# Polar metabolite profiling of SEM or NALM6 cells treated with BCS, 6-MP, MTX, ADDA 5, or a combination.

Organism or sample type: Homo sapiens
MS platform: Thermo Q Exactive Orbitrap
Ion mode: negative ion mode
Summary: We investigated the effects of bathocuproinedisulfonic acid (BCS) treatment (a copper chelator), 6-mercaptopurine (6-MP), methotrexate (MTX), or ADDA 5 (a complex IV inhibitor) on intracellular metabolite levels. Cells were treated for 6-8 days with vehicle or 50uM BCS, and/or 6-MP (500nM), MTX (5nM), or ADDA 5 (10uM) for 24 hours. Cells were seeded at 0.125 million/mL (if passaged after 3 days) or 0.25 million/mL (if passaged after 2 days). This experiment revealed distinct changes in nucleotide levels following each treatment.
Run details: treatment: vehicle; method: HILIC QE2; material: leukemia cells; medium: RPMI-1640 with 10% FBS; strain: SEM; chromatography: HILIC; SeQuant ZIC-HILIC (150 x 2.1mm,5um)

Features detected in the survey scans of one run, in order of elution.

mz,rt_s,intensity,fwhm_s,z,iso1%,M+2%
563.020,181,3.6e5,3,1,25,-
522.082,181,3.2e5,6,1,22,-
461.041,181,3.2e5,3,-,-,-
512.062,181,3.2e5,4,1,25,-
242.177,181,3.1e5,6,-,-,-
171.069,181,3.0e5,24,-,-,-
309.019,181,3.0e5,6,1,4,-
168.985,181,2.8e5,12,-,-,-
577.089,181,2.7e5,3,1,36,-
256.046,181,2.5e5,3,-,-,-
526.132,181,2.5e5,4,1,25,-
650.041,181,2.4e5,3,1,40,-
548.061,181,2.4e5,7,-,-,-
545.044,181,2.4e5,3,-,-,-
275.979,181,2.2e5,6,-,-,-
118.031,181,2.2e5,9,-,-,-
426.937,181,2.1e5,3,-,-,-
293.176,181,2.0e5,6,-,-,-
397.947,184,2.1e6,4,-,-,-
222.982,184,2.0e6,4,-,-,-
366.970,184,2.0e6,4,-,-,-
138.021,184,1.9e6,4,-,-,-
121.031,184,1.1e6,6,-,-,-
184.962,184,1.1e6,4,-,-,-
446.971,184,7.9e5,6,-,-,-
237.052,184,7.7e5,4,-,-,-
152.990,184,7.2e5,10,-,-,-
322.980,184,5.9e5,4,1,12,-
111.010,184,5.1e5,6,-,-,-
442.932,184,5.0e5,4,-,-,-
407.001,184,4.6e5,4,-,-,-
413.942,184,4.1e5,4,-,-,-
110.992,184,3.5e5,10,-,-,-
229.959,184,3.0e5,4,-,-,-
220.019,184,2.9e5,4,-,-,-
91.022,184,2.5e5,4,-,-,-
147.031,184,2.5e5,13,-,-,-
256.046,184,2.4e5,4,-,-,-
399.942,184,2.4e5,4,-,-,-
563.020,184,2.4e5,6,-,-,-
461.041,184,2.4e5,6,-,-,-
117.021,184,2.3e5,6,-,-,-
121.031,192,6.7e5,6,-,-,-
165.068,192,5.9e5,10,-,-,-
106.042,192,5.2e5,6,-,-,-
237.052,192,5.1e5,5,1,14,-
228.951,192,3.2e5,4,-,-,-
394.965,193,1.4e6,3,1,16,6
306.985,193,1.3e6,3,1,9,-
259.984,193,9.4e5,3,-,-,-
364.061,193,9.2e5,3,1,14,-
255.233,193,8.7e5,3,-,-,-
257.981,193,7.6e5,3,1,11,-
149.037,193,7.3e5,9,-,-,-
226.018,193,6.4e5,3,-,-,-
283.264,193,5.9e5,3,-,-,-
379.006,193,5.2e5,3,-,-,-
229.959,193,4.8e5,3,-,-,-
820.574,193,4.1e5,7,-,-,-
443.094,193,3.9e5,3,-,-,-
151.995,193,3.5e5,7,-,-,-
179.047,193,3.5e5,7,-,-,-
138.003,193,3.4e5,7,-,-,-
182.988,193,3.3e5,6,-,-,-
166.055,193,3.2e5,7,-,-,-
492.876,193,3.1e5,3,1,27,-
242.177,193,2.8e5,3,-,-,-
219.042,193,2.7e5,7,-,-,-
340.014,193,2.7e5,5,1,11,-
108.005,193,2.7e5,7,-,-,-
392.986,193,2.6e5,3,-,-,-
260.993,193,2.3e5,3,-,-,-
552.092,193,2.3e5,4,-,-,-
181.063,193,2.3e5,7,-,-,-
265.029,193,2.2e5,3,1,27,-
545.044,193,2.2e5,3,1,40,-
274.003,193,2.2e5,4,-,-,-
564.004,193,2.1e5,6,1,35,-
187.063,193,2.1e5,6,-,-,-
272.050,193,2.0e5,3,1,25,-
247.073,193,2.0e5,4,-,-,-
193.008,196,2.2e6,10,1,9,-
222.982,196,1.7e6,10,1,9,4
378.988,198,3.9e6,3,1,17,4
292.964,198,3.5e6,3,-,-,-
306.985,198,1.5e6,3,-,-,-
490.881,198,1.4e6,7,-,-,-
259.984,198,1.4e6,6,1,4,-
322.980,198,1.3e6,6,1,14,9
367.971,198,1.3e6,3,1,17,-
442.932,198,5.3e5,7,1,18,14
256.046,198,4.5e5,6,1,13,-
392.986,198,3.6e5,6,1,15,-
99.009,198,3.1e5,10,-,-,-
545.044,198,2.9e5,7,-,-,-
413.942,198,2.5e5,7,-,-,-
220.019,198,2.0e5,3,-,-,-
83.025,199,1.4e6,13,-,-,-
92.025,199,4.9e5,13,-,-,-
76.988,199,4.2e5,6,-,-,-
73.017,199,4.0e5,6,-,-,-
306.985,201,2.1e6,3,1,11,-
429.936,201,1.1e6,5,-,-,-
222.982,201,9.5e5,3,-,-,-
255.233,201,8.9e5,3,1,18,-
229.959,201,7.6e5,3,-,-,-
320.973,201,5.1e5,10,-,-,-
366.969,201,5.0e5,4,-,-,-
260.993,201,4.1e5,6,-,-,-
145.053,201,3.7e5,18,-,-,-
287.997,201,3.7e5,6,-,-,-
443.095,201,3.3e5,7,-,-,-
426.907,201,3.3e5,6,-,-,-
175.063,201,3.2e5,9,-,-,-
413.959,201,2.6e5,7,-,-,-
110.037,201,2.6e5,13,-,-,-
379.006,201,2.5e5,7,-,-,-
125.037,201,2.4e5,12,-,-,-
149.048,201,2.4e5,12,-,-,-
245.971,201,2.2e5,3,-,-,-
160.053,201,2.2e5,7,-,-,-
147.069,201,2.2e5,16,-,-,-
139.053,201,2.1e5,21,-,-,-
161.048,201,2.1e5,18,-,-,-
146.037,201,2.0e5,10,-,-,-
441.079,201,2.0e5,6,-,-,-
272.050,201,2.0e5,3,-,-,-
152.048,201,1.9e5,15,-,-,-
91.030,204,6.0e5,13,-,-,-
107.037,204,4.4e5,13,-,-,-
98.025,204,3.7e5,13,-,-,-
95.025,204,2.8e5,13,-,-,-
99.020,204,2.8e5,13,-,-,-
82.041,204,2.3e5,13,-,-,-
228.951,205,3.1e6,3,-,-,-
94.981,205,2.0e6,6,-,-,-
136.005,205,1.0e6,7,-,-,-
135.031,205,9.9e5,9,-,-,-
117.021,205,7.1e5,6,-,-,-
87.009,205,3.3e5,7,-,-,-
105.020,205,2.9e5,7,-,-,-
74.025,205,2.7e5,13,-,-,-
86.025,205,2.5e5,13,-,-,-
115.078,205,2.4e5,22,-,-,-
91.022,205,2.4e5,6,-,-,-
111.021,205,2.1e5,12,-,-,-
319.969,207,3.6e6,13,-,-,-
170.010,207,3.0e6,9,-,-,-
290.979,207,1.6e6,19,-,-,-
378.988,207,1.4e6,7,-,-,-
322.980,207,5.3e5,9,-,-,-
321.965,207,3.1e5,10,-,-,-
106.997,207,2.7e5,9,-,-,-
167.995,208,3.3e6,10,1,7,-
222.982,208,2.1e6,3,-,-,-
150.003,208,1.0e6,10,-,-,-
186.005,208,8.9e5,9,-,-,-
396.998,208,7.7e5,4,1,12,-
237.052,208,5.3e5,3,-,-,-
150.991,208,3.3e5,10,-,-,-
171.989,208,2.0e5,6,-,-,-
138.987,211,2.1e6,12,-,-,-
212.076,214,7.7e5,47,-,-,-
142.964,215,3.6e6,9,-,-,-
274.984,215,3.3e6,25,-,-,-
121.001,215,2.9e6,12,-,-,-
124.993,215,2.6e6,7,-,-,-
378.988,215,2.2e6,3,1,15,-
150.003,215,2.0e6,6,-,-,-
322.980,215,1.5e6,3,1,15,-
854.886,215,1.1e6,7,-,-,-
430.927,215,1.1e6,6,1,14,-
175.026,215,9.3e5,12,-,-,-
147.021,215,9.2e5,13,-,-,-
122.008,215,9.0e5,6,-,-,-
490.881,215,8.2e5,7,1,23,26
211.073,215,7.3e5,12,-,-,-
136.995,215,6.9e5,10,-,-,-
268.046,215,6.7e5,6,1,17,-
161.991,215,5.8e5,12,-,-,-
152.000,215,5.3e5,13,-,-,-
283.264,215,5.2e5,10,-,-,-
106.737,215,4.8e5,6,-,-,-
140.000,215,4.5e5,6,-,-,-
396.997,215,4.1e5,6,-,-,-
521.966,215,4.0e5,5,-,-,-
230.995,215,3.8e5,3,-,-,-
427.164,215,3.8e5,4,-,-,-
392.986,215,3.6e5,6,-,-,-
245.039,215,3.5e5,23,1,17,-
256.047,215,3.4e5,6,-,-,-
462.899,215,3.4e5,3,-,-,-
414.937,215,3.2e5,4,-,-,-
446.971,215,3.0e5,4,-,-,-
552.935,215,2.7e5,7,-,-,-
308.960,215,2.7e5,6,-,-,-
216.933,215,2.7e5,6,-,-,-
147.031,215,2.6e5,10,-,-,-
120.010,215,2.4e5,6,-,-,-
108.977,215,2.3e5,7,-,-,-
167.959,215,2.3e5,6,-,-,-
335.947,215,2.2e5,7,-,-,-
286.057,215,2.1e5,6,-,-,-
442.932,215,2.1e5,5,-,-,-
545.043,215,2.0e5,3,-,-,-
427.178,218,2.3e5,6,-,-,-
109.042,218,3.5e6,7,-,-,-
94.981,218,2.9e6,7,-,-,-
107.037,218,2.7e6,6,-,-,-
83.025,218,2.0e6,10,-,-,-
73.029,218,1.7e6,13,-,-,-
222.982,218,1.3e6,6,-,-,-
115.005,218,1.2e6,15,-,-,-
91.030,218,1.1e6,10,-,-,-
87.009,218,1.1e6,13,-,-,-
98.025,218,1.0e6,7,-,-,-
125.037,218,9.8e5,7,-,-,-
127.005,218,8.9e5,17,-,-,-
154.016,218,7.8e5,31,-,-,-
111.058,218,7.7e5,16,-,-,-
82.041,218,7.7e5,4,-,-,-
110.026,218,7.3e5,13,-,-,-
96.009,218,7.2e5,6,-,-,-
99.020,218,7.0e5,6,-,-,-
97.041,218,6.8e5,4,-,-,-
108.021,218,6.6e5,4,-,-,-
110.037,218,5.9e5,6,-,-,-
165.068,218,5.6e5,13,-,-,-
237.052,218,5.6e5,3,-,-,-
86.025,218,5.2e5,4,-,-,-
351.979,218,5.1e5,3,-,-,-
83.014,218,4.8e5,6,-,-,-
106.997,218,4.5e5,7,-,-,-
212.965,218,4.5e5,6,-,-,-
153.032,218,4.3e5,9,-,-,-
260.923,218,4.0e5,6,-,-,-
105.020,218,3.8e5,17,-,-,-
153.989,218,3.7e5,9,-,-,-
95.014,218,3.6e5,6,-,-,-
85.029,218,3.6e5,7,-,-,-
229.977,218,3.6e5,3,-,-,-
183.042,218,3.0e5,10,-,-,-
187.961,218,2.7e5,6,-,-,-
124.061,218,2.2e5,6,-,-,-
200.998,218,2.1e5,10,-,-,-
282.008,218,2.1e5,3,-,-,-
186.966,218,2.1e5,6,-,-,-
152.973,220,2.3e6,26,-,-,-
150.987,220,1.4e6,29,-,-,-
155.994,220,1.2e6,9,-,-,-
132.058,220,1.1e6,12,-,-,-
92.025,220,5.0e5,10,-,-,-
168.013,220,4.9e5,17,-,-,-
157.124,220,3.3e5,22,-,-,-
82.030,220,3.2e5,10,-,-,-
74.025,220,2.6e5,10,-,-,-
291.983,220,2.2e5,13,-,-,-
246.990,220,2.1e5,4,-,-,-
245.971,221,3.7e6,3,-,-,-
138.003,221,3.4e6,6,-,-,-
139.991,221,2.5e6,7,-,-,-
151.052,221,2.3e6,9,-,-,-
167.990,221,2.1e6,36,-,-,-
154.982,221,1.8e6,6,-,-,-
121.042,221,1.8e6,19,-,-,-
134.037,221,1.4e6,7,-,-,-
151.965,221,1.3e6,34,-,-,-
148.053,221,1.2e6,9,-,-,-
120.058,221,1.1e6,6,-,-,-
119.026,221,9.2e5,4,-,-,-
130.042,221,7.0e5,20,-,-,-
274.001,221,6.7e5,6,-,-,-
118.043,221,6.0e5,16,-,-,-
226.018,221,5.6e5,6,-,-,-
139.965,221,5.5e5,28,-,-,-
379.006,221,5.2e5,4,-,-,-
231.955,221,4.0e5,4,-,-,-
382.947,223,2.7e6,10,-,-,-
130.024,223,1.5e6,15,-,-,-
94.996,223,8.1e5,10,-,-,-
275.987,223,6.9e5,17,-,-,-
257.873,223,6.6e5,5,-,-,-
228.052,223,4.0e5,4,-,-,-
117.021,223,4.0e5,17,-,-,-
395.178,223,3.2e5,4,-,-,-
416.947,223,2.9e5,6,-,-,-
276.981,223,2.9e5,15,-,-,-
242.176,223,2.5e5,6,-,-,-
414.920,223,2.5e5,10,-,-,-
380.056,223,1.9e5,11,-,-,-
80.965,224,2.9e6,19,-,-,-
136.042,224,8.7e5,19,-,-,-
75.009,224,6.0e5,17,-,-,-
261.973,224,2.2e5,7,-,-,-
99.009,226,2.7e6,10,-,-,-
136.005,226,2.1e6,16,-,-,-
82.996,226,1.8e6,12,-,-,-
92.014,226,8.1e5,10,-,-,-
141.021,226,6.8e5,10,-,-,-
255.062,226,5.8e5,5,-,-,-
85.004,226,5.4e5,20,-,-,-
257.868,226,5.0e5,5,-,-,-
128.037,226,4.9e5,37,-,-,-
153.989,226,4.8e5,7,-,-,-
89.024,226,4.4e5,10,-,-,-
384.943,226,3.6e5,5,-,-,-
237.052,226,3.5e5,6,-,-,-
383.950,226,3.5e5,10,-,-,-
352.981,226,2.6e5,6,-,-,-
196.980,227,3.9e6,9,-,-,-
123.058,227,3.3e6,28,-,-,-
181.993,227,3.0e6,7,-,-,-
123.010,227,2.9e6,28,-,-,-
213.982,227,2.8e6,7,-,-,-
182.010,227,2.3e6,19,-,-,-
107.037,227,2.0e6,6,-,-,-
174.985,227,1.5e6,7,-,-,-
352.970,227,1.4e6,3,-,-,-
114.970,227,1.4e6,22,-,-,-
137.037,227,1.2e6,6,-,-,-
96.960,227,1.2e6,7,-,-,-
185.961,227,1.1e6,12,-,-,-
122.037,227,1.1e6,6,-,-,-
229.977,227,1.1e6,3,-,-,-
136.053,227,1.1e6,6,-,-,-
95.025,227,1.1e6,4,-,-,-
124.053,227,7.6e5,6,-,-,-
91.030,227,7.4e5,6,-,-,-
200.957,227,6.4e5,28,-,-,-
129.032,227,6.4e5,7,-,-,-
156.967,227,6.2e5,25,-,-,-
145.053,227,5.9e5,6,-,-,-
168.967,227,5.8e5,20,-,-,-
197.978,227,5.5e5,6,-,-,-
113.962,227,5.5e5,10,-,-,-
154.995,227,5.5e5,7,-,-,-
110.037,227,4.4e5,7,-,-,-
92.025,227,4.4e5,7,-,-,-
190.971,227,4.2e5,6,-,-,-
109.985,227,4.1e5,7,-,-,-
92.998,227,4.1e5,7,-,-,-
108.977,227,3.9e5,9,-,-,-
185.988,227,3.9e5,7,-,-,-
258.012,227,2.9e5,4,-,-,-
166.016,227,2.6e5,6,-,-,-
289.954,228,3.4e6,20,1,14,12
291.956,228,3.1e6,3,-,-,-
321.985,228,2.3e6,3,-,-,-
520.963,228,2.1e6,6,-,-,-
170.959,228,2.1e6,28,-,-,-
277.995,228,2.0e6,6,-,-,-
307.004,228,2.0e6,4,-,-,-
306.967,228,1.9e6,6,-,-,-
641.944,228,1.8e6,3,-,-,-
164.019,228,1.7e6,10,-,-,-
278.983,228,1.6e6,4,-,-,-
262.988,228,1.3e6,3,-,-,-
394.923,228,1.2e6,10,-,-,-
322.980,228,1.1e6,3,-,-,-
430.927,228,1.1e6,4,-,-,-
153.990,228,9.2e5,6,-,-,-
395.994,228,8.3e5,6,-,-,-
275.013,228,8.2e5,4,-,-,-
243.990,228,8.0e5,3,-,-,-
261.965,228,7.1e5,4,-,-,-
122.008,228,6.7e5,6,-,-,-
307.009,228,6.3e5,6,-,-,-
306.961,228,6.0e5,6,-,-,-
154.049,228,6.0e5,7,-,-,-
201.982,228,5.5e5,6,-,-,-
141.956,228,5.2e5,20,-,-,-
416.947,228,5.0e5,3,-,-,-
199.991,228,4.7e5,7,-,-,-
151.995,228,4.6e5,10,-,-,-
586.992,228,4.5e5,6,-,-,-
150.991,228,4.2e5,7,-,-,-
293.952,228,3.9e5,15,-,-,-
379.007,228,3.7e5,4,-,-,-
173.027,228,2.9e5,6,-,-,-
86.025,228,2.3e5,7,-,-,-
178.988,228,2.1e5,7,-,-,-
259.969,230,6.3e5,10,-,-,-
302.966,230,5.6e5,13,-,-,-
109.988,230,3.9e5,17,-,-,-
475.002,231,2.9e5,7,-,-,-
229.999,231,3.9e5,3,-,-,-
263.971,231,3.2e5,6,-,-,-
229.996,231,2.3e5,6,-,-,-
138.970,233,2.0e6,17,-,-,-
128.965,233,1.3e6,12,-,-,-
261.958,233,1.1e6,20,-,-,-
125.999,233,5.0e5,10,-,-,-
155.964,233,4.4e5,26,-,-,-
310.977,233,3.7e5,6,-,-,-
281.078,233,3.7e5,7,-,-,-
310.985,233,2.1e5,7,-,-,-
257.871,234,2.6e6,12,1,12,12
492.932,234,2.0e6,8,-,-,-
123.988,234,1.8e6,26,-,-,-
153.992,234,1.4e6,23,-,-,-
